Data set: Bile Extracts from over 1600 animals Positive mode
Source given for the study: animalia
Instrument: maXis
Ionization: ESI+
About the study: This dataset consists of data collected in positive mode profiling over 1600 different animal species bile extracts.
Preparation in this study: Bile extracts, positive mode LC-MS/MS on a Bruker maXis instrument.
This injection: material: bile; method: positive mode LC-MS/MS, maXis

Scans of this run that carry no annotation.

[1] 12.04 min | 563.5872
97.104 [4%] / 158.969 [71%] / 226.909 [6%] / 226.953 [49%] / 239.162 [3%] / 268.299 [86%] / 269.302 [42%] / 270.258 [8%] / 270.312 [63%] / 271.316 [11%] / 294.945 [4%] / 313.333 [5%] / 314.329 [3%] / 563.590 [100%]

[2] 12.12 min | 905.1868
158.969 [9%] / 216.914 [5%] / 226.953 [100%] / 227.954 [7%] / 294.897 [4%] / 294.938 [18%] / 362.925 [33%] / 430.915 [28%] / 498.906 [5%] / 837.002 [5%] / 837.199 [99%] / 838.199 [83%] / 839.022 [4%] / 839.193 [73%] / 839.971 [4%] / 840.198 [35%] / 841.193 [12%] / 842.141 [4%]

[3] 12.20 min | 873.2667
158.964 [17%] / 167.060 [7%] / 200.949 [7%] / 216.925 [6%] / 226.952 [100%] / 294.949 [9%] / 299.059 [11%] / 336.924 [8%] / 362.925 [26%] / 404.921 [6%] / 430.911 [27%] / 526.244 [8%] / 634.872 [7%] / 806.425 [8%] / 806.492 [15%] / 806.542 [7%] / 807.498 [12%] / 808.499 [6%]

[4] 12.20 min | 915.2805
97.083 [5%] / 101.045 [6%] / 101.077 [100%] / 102.080 [6%] / 158.970 [16%] / 200.938 [4%] / 200.956 [7%] / 216.918 [4%] / 226.951 [25%] / 252.898 [3%] / 336.925 [7%] / 362.921 [3%] / 378.871 [3%] / 378.912 [2%] / 430.927 [4%] / 439.886 [2%] / 488.887 [3%] / 515.880 [3%]

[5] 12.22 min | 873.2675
158.969 [29%] / 200.952 [12%] / 226.952 [100%] / 227.946 [3%] / 294.924 [6%] / 336.930 [11%] / 354.898 [4%] / 362.924 [34%] / 394.881 [4%] / 404.914 [5%] / 430.910 [30%] / 464.857 [3%] / 498.898 [8%] / 526.257 [5%] / 566.880 [7%] / 702.868 [5%] / 806.481 [9%] / 807.480 [3%]

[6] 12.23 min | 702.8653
158.968 [22%] / 226.953 [100%] / 227.958 [4%] / 294.937 [3%] / 362.925 [11%] / 430.918 [4%]

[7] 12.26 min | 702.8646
158.968 [25%] / 226.954 [100%] / 227.955 [4%] / 294.939 [4%] / 362.924 [11%] / 430.914 [5%]

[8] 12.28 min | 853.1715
146.986 [2%] / 158.970 [5%] / 174.952 [2%] / 184.071 [2%] / 226.954 [12%] / 242.957 [1%] / 310.930 [4%] / 336.923 [2%] / 352.911 [1%] / 378.911 [4%] / 394.880 [2%] / 405.921 [1%] / 430.884 [2%] / 430.916 [2%] / 446.906 [4%] / 514.888 [1%] / 667.615 [2%] / 853.172 [100%]

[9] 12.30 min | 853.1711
158.952 [2%] / 158.969 [4%] / 174.959 [2%] / 184.073 [2%] / 200.946 [2%] / 226.956 [7%] / 242.933 [2%] / 306.895 [5%] / 310.932 [4%] / 336.923 [2%] / 362.911 [1%] / 362.937 [2%] / 378.918 [6%] / 404.925 [2%] / 446.890 [3%] / 582.850 [1%] / 666.642 [2%] / 853.171 [100%]

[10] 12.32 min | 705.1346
158.966 [21%] / 184.077 [11%] / 200.955 [5%] / 216.931 [4%] / 226.902 [6%] / 226.954 [100%] / 228.959 [6%] / 282.887 [4%] / 294.951 [4%] / 296.868 [6%] / 299.063 [4%] / 336.920 [3%] / 362.927 [12%] / 364.864 [4%] / 455.847 [4%] / 705.126 [65%]

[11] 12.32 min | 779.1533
158.970 [23%] / 184.074 [7%] / 200.959 [6%] / 226.955 [56%] / 234.912 [6%] / 242.931 [8%] / 306.896 [15%] / 362.927 [6%] / 442.796 [6%] / 599.193 [6%] / 779.150 [100%]

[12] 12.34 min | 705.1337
117.077 [5%] / 158.969 [23%] / 183.988 [6%] / 184.074 [19%] / 200.956 [7%] / 216.910 [5%] / 226.956 [33%] / 280.896 [6%] / 311.903 [9%] / 364.886 [8%] / 380.346 [6%] / 705.132 [100%]

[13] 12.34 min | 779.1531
158.975 [13%] / 174.941 [4%] / 184.075 [12%] / 226.953 [26%] / 280.896 [4%] / 294.923 [5%] / 301.147 [4%] / 306.904 [5%] / 374.880 [5%] / 421.149 [4%] / 721.533 [5%] / 779.158 [100%]

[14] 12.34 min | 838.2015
167.055 [16%] / 225.048 [9%] / 226.957 [9%] / 239.096 [19%] / 240.093 [15%] / 241.095 [8%] / 280.896 [8%] / 299.065 [17%] / 300.062 [10%] / 301.058 [16%] / 355.067 [22%] / 356.070 [11%] / 357.065 [18%] / 359.030 [8%] / 359.062 [10%] / 360.030 [11%] / 361.026 [10%] / 838.195 [100%]

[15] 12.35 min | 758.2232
149.047 [9%] / 167.059 [62%] / 184.073 [12%] / 225.044 [34%] / 239.097 [56%] / 240.095 [12%] / 281.055 [13%] / 299.062 [100%] / 300.062 [28%] / 301.059 [20%] / 344.975 [15%] / 355.070 [32%] / 359.028 [60%] / 360.027 [19%] / 415.038 [26%] / 416.038 [11%] / 429.087 [16%] / 503.109 [9%]

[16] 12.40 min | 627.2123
301.140 [100%] / 302.143 [25%] / 349.057 [15%] / 350.060 [3%] / 624.034 [7%]

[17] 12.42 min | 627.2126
301.142 [100%] / 302.145 [19%] / 303.150 [4%] / 349.060 [16%] / 350.049 [3%] / 624.040 [3%] / 625.025 [2%]

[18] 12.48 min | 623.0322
287.947 [7%] / 289.943 [8%] / 301.138 [30%] / 331.952 [12%] / 351.956 [11%] / 393.973 [28%] / 395.969 [6%] / 413.978 [18%] / 415.970 [14%] / 416.962 [8%] / 455.988 [20%] / 475.997 [25%] / 477.988 [33%] / 478.986 [7%] / 540.005 [100%] / 541.016 [11%] / 558.019 [35%] / 623.034 [98%]

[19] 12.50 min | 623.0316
289.947 [6%] / 291.942 [7%] / 301.143 [23%] / 331.957 [12%] / 351.962 [9%] / 373.964 [7%] / 393.970 [20%] / 413.975 [14%] / 415.973 [16%] / 455.990 [18%] / 457.979 [9%] / 475.994 [27%] / 477.989 [41%] / 478.981 [7%] / 540.005 [100%] / 541.007 [14%] / 558.017 [37%] / 623.035 [99%]

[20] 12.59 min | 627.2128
301.141 [100%] / 302.143 [16%] / 303.141 [2%] / 349.059 [13%] / 350.046 [2%] / 624.035 [4%]

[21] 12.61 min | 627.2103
301.141 [100%] / 302.145 [21%] / 303.147 [3%] / 349.056 [16%] / 350.063 [3%] / 624.031 [3%]

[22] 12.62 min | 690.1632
167.061 [22%] / 225.044 [15%] / 239.096 [30%] / 240.098 [15%] / 241.094 [15%] / 297.065 [11%] / 300.061 [14%] / 301.061 [16%] / 355.078 [15%] / 357.057 [12%] / 359.026 [16%] / 360.026 [22%] / 361.024 [43%] / 362.023 [24%] / 430.086 [10%] / 431.091 [15%] / 432.091 [11%] / 690.161 [100%]

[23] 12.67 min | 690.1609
167.060 [14%] / 225.043 [12%] / 227.041 [16%] / 239.100 [19%] / 240.098 [18%] / 241.097 [18%] / 301.063 [12%] / 355.062 [14%] / 356.072 [17%] / 357.071 [28%] / 358.068 [15%] / 359.034 [18%] / 360.031 [29%] / 361.024 [41%] / 362.024 [30%] / 363.020 [12%] / 431.086 [14%] / 690.163 [100%]

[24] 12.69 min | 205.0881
131.927 [6%] / 140.963 [7%] / 149.002 [15%] / 149.030 [100%] / 150.017 [8%] / 150.971 [9%] / 152.972 [8%] / 160.967 [6%] / 164.984 [7%] / 166.981 [27%] / 167.032 [7%] / 170.941 [6%] / 170.980 [24%] / 182.974 [7%] / 184.993 [15%] / 198.975 [10%] / 199.000 [6%] / 200.992 [7%]

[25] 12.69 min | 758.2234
167.060 [52%] / 225.045 [25%] / 239.096 [48%] / 281.053 [10%] / 299.062 [100%] / 300.063 [30%] / 301.058 [14%] / 344.976 [14%] / 355.069 [24%] / 356.070 [11%] / 359.027 [54%] / 360.031 [16%] / 361.025 [11%] / 415.034 [26%] / 416.038 [10%] / 417.029 [10%] / 429.088 [16%] / 503.107 [10%]

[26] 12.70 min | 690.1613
167.061 [16%] / 225.044 [19%] / 239.096 [19%] / 240.099 [16%] / 241.095 [20%] / 299.067 [21%] / 301.063 [15%] / 355.067 [13%] / 356.071 [17%] / 358.070 [14%] / 359.028 [24%] / 360.025 [30%] / 361.025 [61%] / 362.024 [23%] / 363.025 [19%] / 431.094 [15%] / 432.086 [18%] / 690.161 [100%]

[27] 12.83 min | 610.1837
149.054 [19%] / 167.059 [48%] / 221.089 [17%] / 225.045 [17%] / 239.099 [83%] / 240.095 [17%] / 285.009 [47%] / 286.007 [18%] / 299.063 [74%] / 300.059 [14%] / 303.011 [20%] / 355.072 [100%] / 356.068 [30%] / 357.065 [20%] / 359.024 [18%] / 374.078 [15%] / 415.037 [15%] / 418.998 [17%]

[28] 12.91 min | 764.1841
167.058 [50%] / 168.058 [15%] / 225.046 [17%] / 227.041 [17%] / 239.095 [39%] / 240.098 [25%] / 241.087 [15%] / 299.060 [57%] / 300.060 [65%] / 301.060 [48%] / 302.060 [18%] / 355.075 [15%] / 359.024 [35%] / 360.034 [27%] / 361.028 [44%] / 362.030 [24%] / 430.094 [16%] / 764.180 [100%]

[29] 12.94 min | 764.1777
167.057 [48%] / 169.054 [18%] / 225.045 [21%] / 227.041 [19%] / 239.099 [27%] / 240.099 [22%] / 241.089 [16%] / 299.062 [69%] / 300.060 [58%] / 301.059 [57%] / 302.059 [27%] / 356.070 [18%] / 357.061 [16%] / 359.023 [27%] / 360.030 [24%] / 361.028 [51%] / 417.039 [17%] / 764.178 [100%]

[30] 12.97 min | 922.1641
301.039 [3%] / 301.139 [100%] / 302.145 [18%] / 342.176 [3%] / 643.946 [2%] / 644.009 [2%]

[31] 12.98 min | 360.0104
147.034 [5%] / 149.049 [6%] / 167.062 [8%] / 195.021 [7%] / 200.981 [6%] / 214.996 [6%] / 215.030 [8%] / 239.084 [7%] / 239.104 [10%] / 253.087 [6%] / 271.069 [6%] / 297.065 [18%] / 301.089 [11%] / 301.141 [100%] / 302.138 [15%] / 322.976 [7%] / 327.079 [8%]

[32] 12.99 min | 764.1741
167.061 [60%] / 225.045 [31%] / 227.037 [23%] / 239.099 [73%] / 299.060 [90%] / 300.062 [77%] / 301.059 [88%] / 301.140 [26%] / 302.066 [30%] / 355.068 [22%] / 357.062 [23%] / 359.026 [45%] / 360.025 [37%] / 361.026 [55%] / 362.030 [45%] / 417.027 [37%] / 431.088 [29%] / 764.172 [100%]

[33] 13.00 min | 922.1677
301.141 [100%] / 302.142 [22%] / 303.116 [2%] / 303.149 [5%] / 644.010 [3%]

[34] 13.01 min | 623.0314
125.996 [7%] / 149.029 [15%] / 289.940 [9%] / 301.140 [31%] / 327.077 [82%] / 328.080 [16%] / 331.953 [17%] / 351.962 [8%] / 393.971 [30%] / 413.976 [16%] / 415.967 [13%] / 455.987 [20%] / 475.994 [23%] / 477.990 [41%] / 540.006 [100%] / 541.009 [15%] / 558.018 [40%] / 623.032 [96%]

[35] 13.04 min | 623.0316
149.028 [13%] / 289.945 [6%] / 301.141 [22%] / 327.078 [85%] / 328.083 [14%] / 331.954 [9%] / 351.960 [10%] / 393.969 [23%] / 413.974 [16%] / 415.973 [13%] / 455.985 [19%] / 457.981 [6%] / 475.993 [22%] / 477.990 [39%] / 540.007 [100%] / 541.012 [13%] / 558.019 [33%] / 623.033 [84%]

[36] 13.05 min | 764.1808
167.057 [73%] / 168.059 [26%] / 225.048 [29%] / 227.042 [24%] / 239.098 [62%] / 240.101 [32%] / 299.059 [66%] / 300.061 [72%] / 301.061 [80%] / 356.073 [24%] / 357.066 [29%] / 359.028 [38%] / 360.028 [32%] / 361.023 [56%] / 416.044 [29%] / 417.033 [30%] / 418.032 [27%] / 764.177 [100%]

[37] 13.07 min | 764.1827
167.060 [49%] / 168.057 [19%] / 225.046 [29%] / 239.096 [39%] / 241.096 [32%] / 299.061 [79%] / 300.063 [41%] / 301.061 [70%] / 302.055 [24%] / 355.068 [18%] / 356.069 [26%] / 357.062 [25%] / 359.029 [37%] / 360.024 [30%] / 361.029 [48%] / 362.030 [21%] / 417.033 [25%] / 764.178 [100%]

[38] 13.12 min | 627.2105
301.140 [100%] / 302.141 [17%] / 303.146 [3%] / 328.083 [3%] / 349.058 [15%] / 350.061 [5%] / 624.037 [5%]

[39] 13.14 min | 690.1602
167.059 [32%] / 168.061 [25%] / 225.048 [39%] / 226.048 [20%] / 227.041 [28%] / 239.099 [35%] / 240.092 [23%] / 241.096 [27%] / 297.064 [17%] / 299.063 [21%] / 301.060 [17%] / 356.065 [23%] / 359.029 [34%] / 360.031 [32%] / 361.026 [74%] / 362.025 [55%] / 363.026 [18%] / 690.158 [100%]

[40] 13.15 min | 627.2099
301.141 [100%] / 302.145 [17%] / 328.080 [2%] / 349.059 [13%] / 624.024 [3%] / 625.040 [2%]

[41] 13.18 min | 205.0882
121.032 [10%] / 121.073 [5%] / 131.980 [4%] / 146.035 [4%] / 149.026 [100%] / 150.032 [15%] / 170.976 [12%] / 172.999 [4%] / 175.037 [6%] / 187.971 [5%] / 203.061 [5%]

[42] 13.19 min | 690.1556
167.059 [25%] / 169.055 [19%] / 225.047 [37%] / 227.044 [26%] / 239.092 [27%] / 240.099 [24%] / 241.093 [25%] / 300.059 [19%] / 301.063 [24%] / 355.060 [19%] / 357.067 [33%] / 358.057 [21%] / 359.026 [32%] / 360.027 [26%] / 361.025 [83%] / 362.026 [33%] / 431.081 [28%] / 690.165 [100%]

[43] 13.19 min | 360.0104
167.056 [8%] / 197.014 [5%] / 271.082 [25%] / 279.063 [7%] / 297.063 [11%] / 301.079 [11%] / 301.140 [100%] / 302.140 [15%] / 316.988 [6%] / 327.062 [8%]

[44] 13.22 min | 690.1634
167.060 [45%] / 225.048 [34%] / 227.040 [20%] / 239.093 [44%] / 240.098 [48%] / 241.095 [21%] / 301.063 [26%] / 301.139 [24%] / 356.068 [22%] / 357.058 [21%] / 358.075 [21%] / 359.030 [42%] / 360.030 [68%] / 361.030 [92%] / 362.026 [46%] / 363.019 [25%] / 431.096 [25%] / 690.156 [100%]

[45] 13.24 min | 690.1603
167.061 [39%] / 239.099 [50%] / 240.097 [35%] / 241.091 [24%] / 242.093 [23%] / 297.062 [19%] / 300.065 [30%] / 301.060 [24%] / 357.064 [27%] / 358.078 [26%] / 359.032 [59%] / 360.028 [52%] / 361.027 [72%] / 362.027 [44%] / 363.026 [20%] / 431.085 [28%] / 432.073 [21%] / 690.158 [100%]

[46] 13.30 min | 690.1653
167.057 [33%] / 225.043 [28%] / 226.052 [34%] / 227.042 [40%] / 239.097 [47%] / 241.092 [34%] / 285.007 [31%] / 300.059 [24%] / 356.069 [48%] / 357.068 [35%] / 358.071 [36%] / 359.027 [48%] / 360.026 [61%] / 361.023 [100%] / 362.026 [54%] / 363.026 [24%] / 431.082 [32%] / 432.085 [38%]

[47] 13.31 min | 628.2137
301.141 [100%] / 302.144 [20%] / 303.143 [4%] / 349.057 [14%] / 350.063 [4%]

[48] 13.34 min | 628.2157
301.140 [100%] / 302.145 [20%] / 303.150 [4%] / 349.062 [19%]

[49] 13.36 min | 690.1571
167.060 [30%] / 225.047 [35%] / 226.045 [18%] / 227.035 [17%] / 239.100 [29%] / 240.095 [19%] / 241.096 [22%] / 297.069 [18%] / 300.059 [21%] / 356.068 [20%] / 357.065 [31%] / 358.069 [18%] / 359.027 [26%] / 360.031 [42%] / 361.029 [62%] / 362.026 [39%] / 432.091 [25%] / 690.163 [100%]

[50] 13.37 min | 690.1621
167.058 [28%] / 225.044 [25%] / 226.046 [24%] / 239.096 [35%] / 240.097 [26%] / 241.095 [29%] / 287.008 [22%] / 299.067 [23%] / 356.076 [26%] / 357.069 [36%] / 358.070 [27%] / 359.027 [45%] / 360.027 [38%] / 361.025 [71%] / 362.024 [56%] / 363.026 [25%] / 431.084 [25%] / 690.160 [100%]

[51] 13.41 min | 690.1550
167.061 [38%] / 239.099 [36%] / 240.095 [28%] / 241.092 [29%] / 297.066 [16%] / 299.060 [18%] / 300.064 [18%] / 301.065 [16%] / 301.143 [13%] / 356.071 [23%] / 357.060 [19%] / 358.066 [18%] / 359.028 [28%] / 360.027 [30%] / 361.024 [44%] / 362.026 [31%] / 431.084 [19%] / 690.157 [100%]

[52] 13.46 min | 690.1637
167.054 [36%] / 225.045 [29%] / 227.042 [23%] / 239.095 [38%] / 240.099 [28%] / 241.092 [35%] / 242.087 [20%] / 297.061 [22%] / 356.072 [19%] / 358.064 [20%] / 359.023 [26%] / 360.025 [32%] / 361.028 [71%] / 362.030 [55%] / 430.086 [23%] / 431.088 [24%] / 432.078 [20%] / 690.159 [100%]

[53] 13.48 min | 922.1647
301.141 [100%] / 302.069 [2%] / 302.141 [13%] / 303.146 [2%] / 644.012 [6%]

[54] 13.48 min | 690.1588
167.059 [36%] / 168.059 [27%] / 169.062 [21%] / 239.089 [24%] / 240.098 [20%] / 241.095 [33%] / 301.062 [26%] / 356.068 [31%] / 357.071 [32%] / 358.071 [24%] / 359.031 [39%] / 360.023 [22%] / 361.025 [45%] / 362.025 [39%] / 363.023 [20%] / 431.083 [22%] / 432.080 [18%] / 690.158 [100%]

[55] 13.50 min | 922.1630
301.141 [100%] / 302.145 [18%] / 644.015 [7%]

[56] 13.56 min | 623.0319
149.028 [8%] / 289.944 [8%] / 301.140 [15%] / 327.079 [53%] / 328.082 [12%] / 331.953 [11%] / 351.956 [10%] / 393.970 [24%] / 413.976 [14%] / 415.973 [16%] / 455.987 [19%] / 475.994 [22%] / 477.988 [40%] / 540.006 [100%] / 541.004 [12%] / 558.018 [39%] / 559.023 [6%] / 623.031 [99%]

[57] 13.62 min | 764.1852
167.059 [82%] / 221.086 [19%] / 225.040 [30%] / 226.043 [23%] / 227.043 [36%] / 239.096 [45%] / 240.102 [20%] / 241.094 [44%] / 299.063 [100%] / 300.063 [56%] / 301.060 [79%] / 346.973 [21%] / 357.059 [19%] / 360.033 [43%] / 361.024 [46%] / 417.037 [27%] / 418.036 [20%] / 764.188 [73%]

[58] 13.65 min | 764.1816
167.059 [60%] / 168.057 [26%] / 169.054 [30%] / 225.044 [37%] / 227.047 [30%] / 239.093 [35%] / 240.092 [28%] / 285.007 [27%] / 299.063 [66%] / 300.059 [51%] / 301.062 [68%] / 302.060 [49%] / 356.072 [23%] / 359.027 [33%] / 360.029 [27%] / 361.023 [39%] / 417.033 [35%] / 764.175 [100%]

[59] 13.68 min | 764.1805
167.056 [64%] / 168.062 [25%] / 225.047 [49%] / 226.044 [25%] / 239.097 [32%] / 240.102 [25%] / 241.087 [21%] / 299.066 [92%] / 300.068 [64%] / 301.061 [93%] / 355.069 [23%] / 356.075 [24%] / 357.071 [25%] / 359.031 [37%] / 360.028 [34%] / 361.023 [78%] / 417.039 [31%] / 764.176 [100%]

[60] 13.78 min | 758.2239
149.051 [11%] / 167.059 [51%] / 225.045 [29%] / 239.096 [50%] / 240.095 [10%] / 281.050 [13%] / 299.061 [100%] / 300.061 [28%] / 301.061 [12%] / 344.976 [10%] / 355.068 [20%] / 356.070 [10%] / 359.028 [60%] / 360.027 [15%] / 361.027 [12%] / 415.033 [19%] / 417.034 [10%] / 429.091 [14%]

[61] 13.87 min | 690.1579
167.061 [28%] / 225.046 [35%] / 227.045 [21%] / 239.093 [28%] / 297.071 [20%] / 315.080 [20%] / 356.072 [20%] / 357.065 [22%] / 359.024 [34%] / 360.028 [37%] / 361.027 [78%] / 362.022 [57%] / 381.124 [18%] / 430.086 [18%] / 431.089 [40%] / 432.081 [23%] / 433.088 [27%] / 690.153 [100%]

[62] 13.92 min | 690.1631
167.061 [33%] / 168.061 [19%] / 225.043 [24%] / 239.098 [39%] / 240.096 [35%] / 241.091 [30%] / 297.060 [18%] / 301.142 [20%] / 357.069 [19%] / 359.032 [47%] / 360.030 [21%] / 361.027 [74%] / 362.025 [26%] / 363.030 [16%] / 431.081 [18%] / 432.079 [18%] / 433.095 [18%] / 690.159 [100%]

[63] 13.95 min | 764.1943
167.059 [56%] / 168.062 [30%] / 225.045 [32%] / 239.092 [40%] / 240.097 [24%] / 241.093 [27%] / 283.043 [20%] / 299.063 [100%] / 300.063 [53%] / 301.062 [97%] / 302.064 [32%] / 356.072 [24%] / 357.063 [32%] / 359.028 [32%] / 360.032 [45%] / 361.021 [31%] / 417.036 [33%] / 505.103 [22%]

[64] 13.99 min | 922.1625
301.141 [100%] / 302.141 [17%] / 303.150 [3%] / 643.959 [2%] / 644.006 [3%]

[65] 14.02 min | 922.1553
301.138 [100%] / 302.140 [19%] / 303.146 [2%] / 644.008 [4%] / 645.017 [2%]
